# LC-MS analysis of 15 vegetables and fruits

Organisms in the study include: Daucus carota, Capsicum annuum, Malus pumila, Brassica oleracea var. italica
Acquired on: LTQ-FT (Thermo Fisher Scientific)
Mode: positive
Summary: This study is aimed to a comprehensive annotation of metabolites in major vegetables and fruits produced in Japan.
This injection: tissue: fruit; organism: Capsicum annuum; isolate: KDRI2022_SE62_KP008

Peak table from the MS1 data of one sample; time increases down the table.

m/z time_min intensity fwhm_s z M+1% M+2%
821.223 55.21 4.3e4 105 - - -
592.323 55.21 4.2e4 37 - - -
198.185 55.21 2.2e4 38 - - -
582.275 55.25 2.2e5 15 - - -
1019.307 55.25 2.2e5 35 1 37 -
697.340 55.25 8.2e4 15 - - -
927.993 55.25 5.4e4 29 - - -
395.257 55.25 4.8e4 23 - - -
1488.748 55.29 1.2e5 18 - - -
413.268 55.29 1.0e5 15 - - -
987.442 55.29 7.7e4 26 - - -
1008.618 55.29 6.3e4 31 - - -
1005.443 55.29 5.8e4 29 - - -
1367.748 55.29 4.8e4 35 - - -
1149.500 55.29 4.0e4 21 - - -
865.572 55.29 3.6e4 25 - - -
717.508 55.36 2.2e5 18 - - -
1060.635 55.36 2.0e5 26 1 50 -
393.102 55.36 1.2e5 50 - - -
858.386 55.36 1.0e5 26 1 50 -
699.498 55.36 1.0e5 58 1 64 -
895.555 55.36 9.9e4 21 - - -
735.520 55.36 9.6e4 16 - - -
986.421 55.36 8.4e4 42 - - -
747.343 55.36 8.1e4 19 - - -
899.575 55.36 7.1e4 16 - - -
659.165 55.36 6.1e4 27 - - -
1454.736 55.36 4.8e4 28 - - -
739.244 55.36 4.6e4 33 - - -
899.404 55.36 4.2e4 21 - - -
479.100 55.36 4.1e4 47 - - -
821.214 55.36 4.1e4 35 - - -
1038.444 55.36 4.1e4 22 - - -
719.517 55.36 3.8e4 35 - - -
611.604 55.36 3.4e4 24 - - -
701.514 55.36 2.9e4 20 - - -
287.237 55.36 2.2e4 30 - - -
1205.684 55.41 2.3e5 32 1 66 28
1183.505 55.41 2.2e5 19 1 56 28
839.365 55.41 2.1e5 19 1 48 -
1165.493 55.41 1.7e5 23 1 54 27
1181.341 55.41 1.3e5 24 - - -
677.316 55.41 1.2e5 22 - - -
858.378 55.41 9.3e4 30 1 54 -
1147.489 55.41 8.0e4 20 - - -
1130.512 55.41 7.6e4 22 - - -
823.372 55.41 7.0e4 21 - - -
1131.461 55.41 5.2e4 16 2 124 -
610.569 55.41 3.7e4 30 - - -
1021.443 55.46 1.6e5 28 1 60 -
1139.450 55.46 9.9e4 21 2 101 -
738.376 55.46 6.2e4 28 - - -
875.398 55.46 5.1e4 28 1 51 -
1401.737 55.46 4.7e4 16 1 81 -
375.092 55.46 4.3e4 37 - - -
1037.011 55.46 4.3e4 23 - - -
789.231 55.46 4.1e4 24 - - -
283.205 55.46 2.9e4 55 - - -
733.506 55.46 2.6e4 19 - - -
764.369 55.51 2.5e5 15 - - -
729.333 55.51 2.3e5 15 1 36 -
1471.752 55.51 1.5e5 44 - - -
557.309 55.51 3.9e4 37 - - -
711.326 55.51 3.8e4 12 - - -
1058.920 55.55 9.4e4 18 - - -
1276.561 55.61 2.0e5 12 1 60 -
925.515 55.67 1.8e5 12 - - -
1009.024 55.67 1.3e5 24 - - -
907.506 55.67 1.1e5 12 - - -
1008.508 55.67 9.4e4 17 - - -
329.159 55.67 9.3e4 12 - - -
754.224 55.67 3.7e4 18 - - -
683.325 55.71 2.3e5 15 1 32 -
625.322 55.71 1.5e5 21 1 32 -
481.280 55.71 1.1e5 11 - - -
1385.743 55.75 1.6e5 21 - - -
325.112 55.75 1.4e5 15 - - -
899.418 55.75 1.2e5 15 1 43 -
1015.924 55.75 1.2e5 27 - - -
699.298 55.75 1.1e5 15 - - -
1367.746 55.75 1.0e5 21 - - -
692.382 55.75 6.9e4 11 - - -
562.951 55.75 5.4e4 80 - - -
673.220 55.80 2.1e5 66 - - -
917.434 55.80 1.6e5 18 1 46 -
771.239 55.80 1.4e5 34 1 30 -
1005.481 55.80 1.4e5 18 - - -
651.233 55.80 1.3e5 22 - - -
753.374 55.80 1.1e5 24 - - -
489.183 55.80 9.7e4 18 - - -
411.253 55.80 9.4e4 18 - - -
695.327 55.80 8.4e4 14 - - -
1007.945 55.80 7.1e4 21 - - -
633.224 55.80 6.7e4 31 - - -
738.385 55.80 6.6e4 27 - - -
670.710 55.80 6.1e4 54 - - -
667.231 55.80 5.9e4 18 - - -
789.214 55.80 5.2e4 21 - - -
846.061 55.80 4.3e4 28 - - -
913.565 55.86 1.8e5 16 1 59 -
771.381 55.86 1.5e5 21 - - -
1023.595 55.86 1.4e5 21 - - -
612.645 55.86 1.1e5 87 - - -
613.356 55.86 1.1e5 22 3 61 -
915.286 55.86 1.0e5 24 - - -
843.095 55.86 8.9e4 60 - - -
935.432 55.86 8.3e4 13 - - -
1079.490 55.86 7.0e4 24 - - -
607.312 55.86 6.9e4 16 - - -
858.237 55.86 6.8e4 22 - - -
676.590 55.86 5.3e4 27 - - -
573.303 55.86 5.2e4 60 - - -
751.762 55.86 4.9e4 31 - - -
649.228 55.86 4.5e4 22 - - -
417.306 55.86 2.8e4 24 - - -
789.396 55.86 1.9e4 24 - - -
877.549 55.91 1.1e5 18 1 48 -
964.822 55.91 9.2e4 68 - - -
839.206 55.91 8.4e4 24 - - -
502.234 55.91 7.2e4 34 - - -
427.247 55.91 7.1e4 18 - - -
733.503 55.91 6.1e4 16 - - -
711.323 55.91 5.8e4 13 - - -
1221.677 55.91 5.5e4 19 - - -
715.341 55.91 3.7e4 21 - - -
666.335 55.96 6.9e4 16 - - -
505.176 56.02 1.2e5 16 - - -
487.165 56.02 1.1e5 16 - - -
1015.414 56.02 8.3e4 27 - - -
645.349 56.02 7.7e4 22 - - -
1054.004 56.07 1.3e5 16 - - -
1061.987 56.07 8.1e4 12 - - -
1063.492 56.07 7.1e4 12 - - -
465.282 56.07 3.2e4 15 - - -
468.207 56.12 2.4e5 21 1 21 -
485.165 56.12 2.4e5 12 - - -
897.964 56.12 1.4e5 19 - - -
927.998 56.12 7.9e4 15 - - -
1494.847 56.12 6.6e4 15 - - -
1037.459 56.12 4.2e4 28 - - -
1058.921 56.17 1.6e5 23 1 55 -
606.348 56.17 6.3e4 14 - - -
610.566 56.17 5.3e4 51 - - -
676.601 56.17 3.7e4 29 - - -
1031.761 56.22 1.5e5 17 3 182 -
446.150 56.22 1.4e5 66 - - -
1165.502 56.22 1.4e5 24 1 79 35
1187.675 56.22 1.4e5 91 1 78 -
1183.505 56.22 1.4e5 24 1 49 -
823.369 56.22 8.1e4 26 - - -
479.102 56.22 7.8e4 27 - - -
553.300 56.22 7.2e4 14 - - -
1435.737 56.22 4.6e4 23 - - -
611.607 56.22 4.3e4 26 - - -
846.571 56.22 3.4e4 21 2 135 -
672.386 56.22 3.0e4 20 - - -
717.507 56.26 2.4e5 17 1 46 -
1007.607 56.26 2.0e5 17 1 60 -
737.373 56.26 1.9e5 29 1 45 -
839.361 56.26 1.8e5 20 1 45 -
985.423 56.26 1.8e5 24 1 70 -
395.118 56.26 1.5e5 20 - - -
1021.438 56.26 1.5e5 29 1 48 -
411.253 56.26 1.4e5 17 - - -
735.518 56.26 1.4e5 17 - - -
861.552 56.26 1.4e5 48 1 64 -
497.113 56.26 1.3e5 24 - - -
603.265 56.26 1.3e5 14 - - -
271.242 56.26 1.3e5 24 - - -
592.178 56.26 1.2e5 32 1 26 -
839.221 56.26 1.2e5 17 - - -
1059.459 56.26 1.1e5 17 - - -
699.500 56.26 1.0e5 30 1 66 -
1453.730 56.26 9.5e4 17 - - -
1061.651 56.26 8.6e4 14 - - -
659.166 56.26 8.5e4 24 - - -
557.172 56.26 7.6e4 20 - - -
875.394 56.26 6.6e4 11 - - -
959.678 56.26 6.0e4 55 - - -
750.984 56.26 3.6e4 42 - - -
417.299 56.26 3.5e4 33 - - -
754.364 56.26 2.2e4 26 - - -
695.327 56.30 2.0e5 17 1 35 -
677.317 56.30 1.4e5 20 - - -
1058.423 56.30 1.3e5 15 - - -
614.739 56.30 1.1e5 70 - - -
1206.684 56.30 1.1e5 26 - - -
457.206 56.30 9.5e4 14 - - -
1147.485 56.30 8.9e4 23 1 60 -
842.381 56.30 7.3e4 26 - - -
1274.652 56.30 5.6e4 15 - - -
719.368 56.30 4.5e4 20 - - -
393.241 56.30 4.0e4 20 - - -
695.187 56.30 3.2e4 11 - - -
859.255 56.30 3.1e4 24 - - -
789.330 56.35 7.8e4 12 - - -
1207.709 56.35 5.2e4 33 - - -
899.430 56.40 6.2e4 18 - - -
713.326 56.40 4.2e4 27 - - -
940.954 56.40 3.4e4 23 - - -
697.341 56.46 7.3e4 20 - - -
715.350 56.46 6.3e4 21 - - -
735.218 56.46 5.3e4 23 - - -
1095.345 56.51 2.3e5 18 1 48 -
651.232 56.51 1.9e5 20 - - -
719.520 56.51 1.2e5 26 - - -
883.582 56.51 1.0e5 12 - - -
1009.345 56.51 1.0e5 16 - - -
489.181 56.51 5.8e4 28 - - -
471.168 56.51 3.4e4 19 - - -
897.267 56.51 2.9e4 15 - - -
1082.516 56.51 2.9e4 20 - - -
1168.490 56.51 2.3e4 20 - - -
901.441 56.56 1.1e5 63 1 47 -
1063.494 56.56 1.1e5 23 - - -
487.165 56.56 1.0e5 22 - - -
1088.451 56.56 1.0e5 20 2 95 -
505.176 56.56 8.3e4 22 - - -
613.821 56.56 7.7e4 22 - - -
805.322 56.56 5.5e4 11 - - -
1062.640 56.56 3.9e4 20 - - -
849.452 56.56 2.9e4 14 - - -
972.980 56.60 1.0e5 16 2 85 -
915.282 56.60 9.4e4 20 - - -
1080.481 56.60 6.1e4 22 - - -
1089.944 56.60 5.8e4 14 - - -
981.457 56.60 5.4e4 16 - - -
667.229 56.60 4.5e4 17 - - -
1171.680 56.65 1.8e5 50 1 66 -
751.776 56.65 6.4e4 19 - - -
1276.532 56.65 6.2e4 13 - - -
1059.622 56.68 1.9e5 15 - - -
445.258 56.68 1.1e5 15 1 29 -
771.240 56.68 9.5e4 25 1 36 -
1037.444 56.68 8.9e4 13 - - -
891.387 56.68 7.3e4 16 - - -
1042.614 56.68 7.3e4 16 - - -
1191.695 56.68 6.8e4 16 - - -
987.436 56.68 6.5e4 34 - - -
1061.625 56.68 5.8e4 23 - - -
873.374 56.68 4.1e4 10 - - -
741.408 56.68 3.5e4 32 - - -
918.433 56.68 2.9e4 23 - - -
884.434 56.68 2.6e4 10 - - -
463.269 56.73 1.4e5 17 - - -
1488.768 56.73 9.0e4 22 1 62 -
684.395 56.77 1.1e5 12 - - -
1131.952 56.81 8.7e4 14 2 96 -
545.204 56.81 5.6e4 16 - - -
324.207 56.81 5.0e4 67 - - -
1173.691 56.84 6.3e4 41 - - -
719.524 56.87 2.0e5 17 1 45 15
1181.345 56.87 1.8e5 17 1 47 -
1167.504 56.87 1.4e5 22 1 59 -
847.573 56.87 9.5e4 25 1 56 -
559.326 56.87 7.2e4 12 - - -
369.242 56.87 5.0e4 14 - - -
1002.288 56.87 3.7e4 20 - - -
285.220 56.87 3.6e4 25 - - -
577.180 56.87 3.4e4 21 - - -
987.444 56.91 2.0e5 30 1 48 -
1149.497 56.91 1.5e5 25 1 54 26
395.258 56.91 1.5e5 20 - - -
393.102 56.91 1.4e5 27 - - -
573.166 56.91 1.2e5 30 1 33 -
842.387 56.91 1.2e5 22 1 45 -
1150.490 56.91 8.8e4 20 1 46 -
721.381 56.91 5.6e4 25 - - -
1437.731 56.91 5.5e4 21 - - -
822.234 56.91 3.9e4 19 - - -
991.606 56.91 3.8e4 14 - - -
679.329 56.96 1.1e5 22 - - -
778.384 56.96 1.0e5 17 1 56 -
589.459 56.96 8.0e4 14 - - -
750.502 56.96 7.6e4 11 - - -
962.246 56.96 6.9e4 83 - - -
754.233 56.96 6.1e4 47 - - -
845.075 56.96 4.6e4 16 - - -
452.143 56.96 4.0e4 19 - - -
290.087 57.00 2.6e5 23 1 15 -
249.060 57.00 2.4e5 23 - - -
497.114 57.00 2.3e5 21 1 19 -
531.259 57.00 2.1e5 19 1 27 -
659.166 57.00 1.7e5 21 - - -
479.103 57.00 1.5e5 19 - - -
821.218 57.00 1.4e5 16 - - -
1175.462 57.00 1.3e5 11 - - -
748.641 57.00 9.9e4 22 - - -
619.435 57.00 9.0e4 9 - - -
283.205 57.00 8.0e4 23 - - -
641.155 57.00 7.4e4 19 - - -
733.508 57.00 6.6e4 22 - - -
231.050 57.00 6.2e4 31 - - -
895.556 57.00 5.4e4 30 - - -
481.280 57.00 5.4e4 11 - - -
375.092 57.00 5.1e4 19 - - -
670.704 57.00 4.9e4 30 - - -
825.383 57.00 4.5e4 21 - - -
1104.884 57.00 4.3e4 28 - - -
677.175 57.05 1.4e5 21 - - -
675.750 57.05 1.4e5 45 - - -
303.232 57.05 1.3e5 14 - - -
1172.678 57.05 1.3e5 25 - - -
843.095 57.05 9.4e4 48 - - -
695.189 57.05 7.8e4 19 - - -
893.402 57.05 7.7e4 17 1 60 -
610.564 57.05 7.0e4 43 - - -
1351.754 57.05 4.8e4 22 - - -
735.223 57.05 4.7e4 25 - - -
1191.697 57.10 8.0e4 32 - - -
1007.604 57.10 5.1e4 25 - - -
862.573 57.10 2.9e4 25 - - -
771.241 57.14 1.1e5 17 - - -
756.388 57.14 1.1e5 38 - - -
651.232 57.14 7.4e4 14 - - -
753.367 57.14 6.9e4 20 - - -
918.430 57.14 6.1e4 16 - - -
1079.486 57.14 5.8e4 19 - - -
1368.761 57.14 5.6e4 16 - - -
633.223 57.14 4.8e4 14 - - -
1207.696 57.14 4.4e4 30 - - -
489.182 57.14 4.3e4 17 - - -
735.527 57.14 4.3e4 29 - - -
505.175 57.14 3.7e4 14 - - -
846.073 57.14 3.5e4 16 - - -
1205.686 57.19 1.4e5 65 - - -
917.438 57.19 1.2e5 17 - - -
265.143 57.19 1.1e5 16 - - -
1187.680 57.19 8.9e4 45 1 59 -
873.373 57.19 6.2e4 16 - - -
693.312 57.23 1.9e5 17 1 35 -
643.296 57.23 1.6e5 13 1 34 -
855.362 57.23 9.7e4 14 - - -
845.399 57.29 1.9e4 21 - - -
1131.460 57.33 8.3e4 43 - - -
1131.940 57.33 6.2e4 19 - - -
607.308 57.33 5.9e4 10 - - -
902.440 57.33 3.9e4 32 - - -
1059.929 57.37 8.6e4 21 - - -
1060.645 57.41 6.7e4 65 - - -
861.555 57.41 6.4e4 32 1 63 -
613.690 57.41 6.3e4 54 - - -
1023.500 57.41 6.2e4 9 - - -
795.452 57.41 5.2e4 13 - - -
1038.448 57.41 3.2e4 21 - - -
649.390 57.41 2.9e4 19 - - -
610.208 57.41 2.0e4 18 - - -
677.317 57.45 2.3e5 21 1 53 -
271.242 57.45 1.4e5 19 - - -
395.118 57.45 1.3e5 24 - - -
845.554 57.45 1.1e5 26 1 59 -
735.518 57.45 1.0e5 19 - - -
597.363 57.45 8.2e4 15 - - -
1050.950 57.45 7.4e4 16 2 93 -
719.224 57.45 7.4e4 19 - - -
865.570 57.45 4.9e4 44 - - -
417.298 57.45 4.1e4 21 - - -
805.363 57.45 3.8e4 15 - - -
451.307 57.45 3.6e4 19 - - -
377.109 57.45 3.5e4 14 - - -
359.096 57.45 3.3e4 14 - - -
841.099 57.45 2.9e4 24 - - -
773.393 57.45 2.7e4 25 - - -
1165.497 57.49 2.1e5 21 1 57 -
699.499 57.49 1.8e5 19 1 60 -
875.392 57.49 1.7e5 35 1 39 -
591.315 57.49 1.5e5 26 1 47 -
673.219 57.49 1.3e5 76 - - -
823.372 57.49 1.3e5 28 - - -
695.327 57.49 1.3e5 24 1 39 -
1147.484 57.49 1.2e5 19 - - -
1041.610 57.49 1.1e5 26 - - -
1007.605 57.49 1.0e5 19 1 57 -
557.170 57.49 9.3e4 21 - - -
821.357 57.49 8.3e4 21 - - -
465.284 57.49 7.3e4 21 - - -
721.236 57.49 6.1e4 26 - - -
817.255 57.49 5.8e4 19 - - -
1453.753 57.49 5.0e4 14 - - -
659.305 57.49 4.9e4 18 - - -
670.716 57.49 4.3e4 27 - - -
557.313 57.49 3.9e4 19 - - -
375.092 57.49 3.5e4 15 - - -
491.140 57.49 2.9e4 14 - - -
737.373 57.54 1.4e5 65 - - -
1001.388 57.54 8.8e4 27 - - -
1037.439 57.54 7.6e4 19 - - -
446.240 57.54 4.6e4 19 - - -
593.186 57.54 3.0e4 22 - - -
823.234 57.54 2.1e4 19 - - -
741.405 57.59 2.4e5 17 1 45 -
689.375 57.59 2.2e5 14 1 31 -
1206.700 57.59 9.6e4 45 - - -
759.415 57.59 8.7e4 19 - - -
557.305 57.59 3.7e4 22 - - -
343.269 57.59 2.9e4 30 - - -
720.219 57.59 2.7e4 21 - - -
1082.827 57.64 1.2e5 10 1 62 -
1083.159 57.64 9.8e4 18 - - -
933.292 57.69 1.1e5 13 - - -
